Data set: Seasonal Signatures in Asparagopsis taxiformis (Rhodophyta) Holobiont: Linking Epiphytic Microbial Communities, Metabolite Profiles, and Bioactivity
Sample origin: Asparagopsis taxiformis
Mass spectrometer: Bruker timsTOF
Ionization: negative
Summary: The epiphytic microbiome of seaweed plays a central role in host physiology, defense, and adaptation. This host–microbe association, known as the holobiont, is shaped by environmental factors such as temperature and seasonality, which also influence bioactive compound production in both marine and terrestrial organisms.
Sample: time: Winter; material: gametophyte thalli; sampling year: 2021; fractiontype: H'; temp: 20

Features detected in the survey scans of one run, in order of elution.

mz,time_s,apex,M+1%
118.9516,14,1.2e3,-
256.9024,15,1.2e3,-
113.0228,27,4.4e3,-
327.7602,29,4.6e3,-
538.5343,31,4.4e3,-
124.9913,31,3.7e3,-
417.0991,31,3.5e3,-
345.0166,31,2.6e3,-
499.1020,31,2.4e3,-
390.6976,33,4.1e3,-
392.6960,33,3.6e3,-
426.6352,33,3.1e3,-
161.0457,33,2.7e3,-
263.0127,33,2.6e3,-
119.0351,33,2.4e3,-
370.7933,35,2.3e3,-
266.8867,35,1.8e3,-
356.8445,36,4.4e3,-
246.9815,36,3.1e3,-
350.7352,36,2.7e3,-
112.9858,37,3.6e3,-
236.9085,37,2.2e3,-
299.0063,39,3.9e3,-
238.9060,39,2.6e3,-
200.8381,39,2.5e3,-
159.0152,39,2.2e3,-
187.0102,40,2.3e3,-
294.6890,40,1.5e3,-
202.8362,40,1.5e3,-
160.9770,41,2.8e3,-
340.6772,41,2.1e3,-
178.8445,41,1.9e3,-
344.6734,43,1.6e3,-
342.6751,44,3.7e3,-
388.6632,44,3.1e3,-
220.9962,44,2.3e3,-
374.9928,44,2.1e3,-
180.8420,44,2.0e3,-
390.6618,46,4.0e3,-
435.6528,50,2.3e3,-
214.8941,50,2.3e3,-
440.6453,52,3.3e3,-
212.8964,52,1.8e3,-
436.6496,53,3.3e3,-
132.9821,53,2.7e3,-
563.5543,61,1.9e3,-
531.6299,64,1.5e3,-
298.9016,80,2.1e3,-
229.8882,81,1.3e3,-
346.7391,82,1.7e3,-
190.9190,84,2.0e3,-
382.8181,86,1.5e3,-
256.8912,87,3.6e3,-
219.9074,90,2.3e3,-
348.7370,90,1.4e3,-
328.8798,91,1.2e3,-
282.8710,92,2.2e3,-
232.8970,94,2.1e3,-
352.8408,96,1.7e3,-
385.8272,96,1.2e3,-
252.8933,98,2.4e3,-
388.8351,98,2.3e3,-
332.8452,98,1.9e3,-
299.8584,98,1.3e3,-
116.9507,99,2.2e3,-
302.8669,99,1.8e3,-
305.8755,101,1.8e3,-
121.0298,101,1.3e3,-
335.8529,107,1.9e3,-
404.7808,107,1.5e3,-
306.8980,108,1.1e3,-
355.8486,109,1.5e3,-
156.9433,111,3.0e3,-
285.8794,112,2.2e3,-
322.8629,116,3.0e3,-
356.8436,122,2.2e3,-
235.9054,124,2.3e3,-
280.8733,124,1.6e3,-
355.8489,124,1.4e3,-
406.7791,131,1.1e3,-
219.9074,133,1.3e3,-
198.9541,135,1.7e3,-
404.7804,139,1.2e3,-
280.8746,141,1.4e3,-
264.9260,142,1.7e3,-
428.8274,145,1.3e3,-
285.8791,148,1.4e3,-
338.8615,149,1.5e3,-
280.8736,154,1.6e3,-
346.8464,157,1.3e3,-
285.8793,168,1.2e3,-
262.9079,171,1.6e3,-
132.9824,171,1.2e3,-
280.8743,181,1.4e3,-
144.9757,181,1.2e3,-
176.9361,183,2.9e3,-
262.9076,193,1.3e3,-
198.9539,201,1.0e3,-
246.9274,214,1.4e3,-
280.8742,214,1.2e3,-
